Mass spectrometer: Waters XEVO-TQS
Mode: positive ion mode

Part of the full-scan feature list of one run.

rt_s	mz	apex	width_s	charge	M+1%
505	788.473	1.3e8	12	-	-
505	788.409	1.3e8	14	-	-
505	788.345	1.3e8	16	-	-
505	788.281	1.3e8	12	-	-
505	788.217	1.3e8	14	-	-
505	788.153	1.3e8	14	-	-
505	744.108	1.3e8	12	-	-
505	744.044	1.3e8	10	-	-
505	788.089	1.3e8	14	-	-
505	700.448	1.3e8	16	-	-
505	700.384	1.3e8	18	-	-
505	700.512	1.3e8	16	-	-
505	700.191	1.3e8	14	-	-
505	832.518	1.3e8	10	-	-
505	700.576	1.3e8	14	-	-
505	788.025	1.3e8	14	-	-
505	700.319	1.3e8	22	-	-
505	832.454	1.3e8	12	-	-
505	832.582	1.2e8	8	-	-
505	832.390	1.2e8	12	-	-
505	832.326	1.2e8	14	-	-
505	832.262	1.2e8	14	-	-
505	832.198	1.2e8	12	-	-
505	700.063	1.1e8	18	-	-
505	832.646	1.1e8	14	-	-
505	832.710	1.1e8	8	-	-
505	832.134	1.1e8	8	-	-
505	700.704	1.0e8	14	-	-
505	699.999	1.0e8	14	-	-
505	832.774	9.9e7	8	-	-
505	832.069	9.7e7	10	-	-
507	612.228	1.3e8	10	-	-
507	656.658	1.3e8	94	-	-
507	656.594	1.3e8	92	-	-
507	656.530	1.3e8	92	-	-
507	656.466	1.3e8	94	-	-
507	656.402	1.3e8	92	-	-
507	656.338	1.3e8	90	-	-
507	656.914	1.3e8	94	-	-
507	656.850	1.3e8	94	-	-
507	656.786	1.3e8	92	-	-
507	656.146	1.3e8	86	-	-
507	656.210	1.3e8	88	-	-
507	612.356	1.3e8	12	-	-
507	656.722	1.3e8	94	-	-
507	656.274	1.3e8	88	-	-
507	612.292	1.3e8	8	-	-
507	656.018	1.3e8	88	-	-
507	657.106	1.3e8	92	-	-
507	612.484	1.3e8	12	-	-
507	612.164	1.3e8	8	-	-
507	612.612	1.3e8	16	-	-
507	657.042	1.3e8	94	-	-
507	656.082	1.3e8	88	-	-
507	612.420	1.3e8	12	-	-
507	612.100	1.3e8	10	-	-
507	612.548	1.3e8	10	-	-
507	657.170	1.3e8	92	-	-
507	700.255	1.3e8	12	-	-
507	657.234	1.2e8	90	-	-
507	612.036	1.2e8	10	-	-
507	611.972	1.2e8	12	-	-
507	700.127	1.2e8	18	-	-
507	655.954	1.2e8	88	-	-
507	657.298	1.1e8	90	-	-
507	657.426	1.0e8	86	-	-
507	657.362	1.0e8	90	-	-
507	657.490	9.8e7	88	-	-
507	657.554	9.5e7	88	-	-
509	360.358	1.3e8	165	-	-
511	360.166	1.3e8	165	-	-
513	536.171	1.1e8	8	-	-
525	659.155	1.1e8	6	-	-
525	659.091	1.1e8	6	-	-
525	659.027	1.1e8	6	-	-
525	658.963	9.9e7	22	-	-
527	549.999	1.3e8	8	-	-
527	549.935	1.3e8	8	-	-
527	549.871	1.3e8	8	-	-
527	549.807	1.3e8	8	-	-
527	549.743	1.3e8	8	-	-
527	549.679	1.3e8	8	-	-
527	549.615	1.3e8	8	-	-
527	549.551	1.3e8	8	-	-
527	549.487	1.3e8	8	-	-
527	549.423	1.3e8	8	-	-
527	549.359	1.3e8	8	-	-
527	549.295	1.3e8	8	-	-
527	549.231	1.3e8	8	-	-
527	549.167	1.3e8	10	-	-
527	549.103	1.3e8	10	-	-
527	549.039	1.3e8	8	-	-
527	548.975	1.3e8	8	-	-
527	593.086	1.3e8	8	-	-
527	593.022	1.3e8	8	-	-
527	593.150	1.3e8	12	-	-
527	594.046	1.3e8	8	-	-
527	593.982	1.3e8	10	-	-
527	593.918	1.3e8	12	-	-
527	593.854	1.3e8	10	-	-
527	593.790	1.3e8	10	-	-
527	593.726	1.3e8	12	-	-
527	593.662	1.3e8	12	-	-
527	593.598	1.3e8	12	-	-
527	593.534	1.3e8	12	-	-
527	593.470	1.3e8	12	-	-
527	593.406	1.3e8	12	-	-
527	593.342	1.3e8	12	-	-
527	593.278	1.3e8	12	-	-
527	593.214	1.3e8	10	-	-
529	527.592	1.3e8	10	-	-
529	527.528	1.3e8	10	-	-
529	527.464	1.3e8	10	-	-
531	552.176	1.3e8	8	-	-
531	596.223	1.3e8	12	-	-
531	596.159	1.3e8	12	-	-
531	596.095	1.3e8	12	-	-
531	596.031	1.3e8	12	-	-
531	144.632	1.3e8	208	-	-
531	684.699	1.3e8	8	-	-
531	684.635	1.3e8	8	-	-
531	684.571	1.3e8	8	-	-
531	684.507	1.3e8	8	-	-
531	684.443	1.3e8	8	-	-
531	684.379	1.3e8	8	-	-
531	684.315	1.3e8	8	-	-
531	684.251	1.3e8	10	-	-
531	684.187	1.3e8	8	-	-
531	684.123	1.3e8	8	-	-
531	684.059	1.3e8	8	-	-
531	595.967	1.3e8	10	-	-
531	684.827	1.3e8	6	-	-
531	552.048	1.3e8	8	-	-
531	552.112	1.3e8	8	-	-
531	551.984	1.3e8	8	-	-
531	595.903	1.2e8	10	-	-
531	551.920	1.2e8	8	-	-
537	359.526	1.3e8	165	-	-
539	145.208	1.3e8	206	-	-
545	145.144	1.3e8	212	-	-
545	565.493	1.0e8	14	-	-
545	565.365	1.0e8	14	-	-
545	565.557	9.7e7	14	-	-
545	565.621	9.6e7	14	-	-
552	144.632	1.3e8	208	-	-
552	144.696	1.3e8	212	-	-
554	361.447	1.3e8	165	-	-
554	144.568	1.3e8	208	-	-
554	145.208	1.3e8	206	-	-
554	359.526	1.3e8	165	-	-
556	145.272	1.3e8	204	-	-
560	146.937	1.3e8	200	-	-
560	147.001	1.3e8	200	-	-
560	147.065	1.3e8	200	-	-
560	146.873	1.3e8	200	-	-
560	146.745	1.3e8	200	-	-
560	144.504	1.3e8	204	-	-
562	147.194	1.3e8	198	-	-
562	147.130	1.3e8	198	-	-
562	146.489	1.3e8	20	-	-
562	145.400	1.3e8	20	-	-
562	147.322	1.3e8	18	-	-
562	147.258	1.3e8	20	-	-
562	146.553	1.3e8	22	-	-
562	146.617	1.3e8	198	-	-
562	146.681	1.3e8	198	-	-
562	146.809	1.3e8	200	-	-
562	145.336	1.3e8	200	-	-
562	144.440	1.3e8	200	-	-
562	183.054	1.2e8	8	-	-
562	146.425	1.2e8	14	-	-
562	182.798	1.2e8	8	-	-
562	182.926	1.2e8	8	-	-
562	183.118	1.1e8	8	-	-
562	182.862	1.1e8	8	-	-
562	182.990	1.1e8	8	-	-
562	182.734	1.1e8	8	-	-
562	147.386	1.1e8	10	-	-
562	183.182	1.1e8	8	-	-
562	183.246	9.9e7	8	-	-
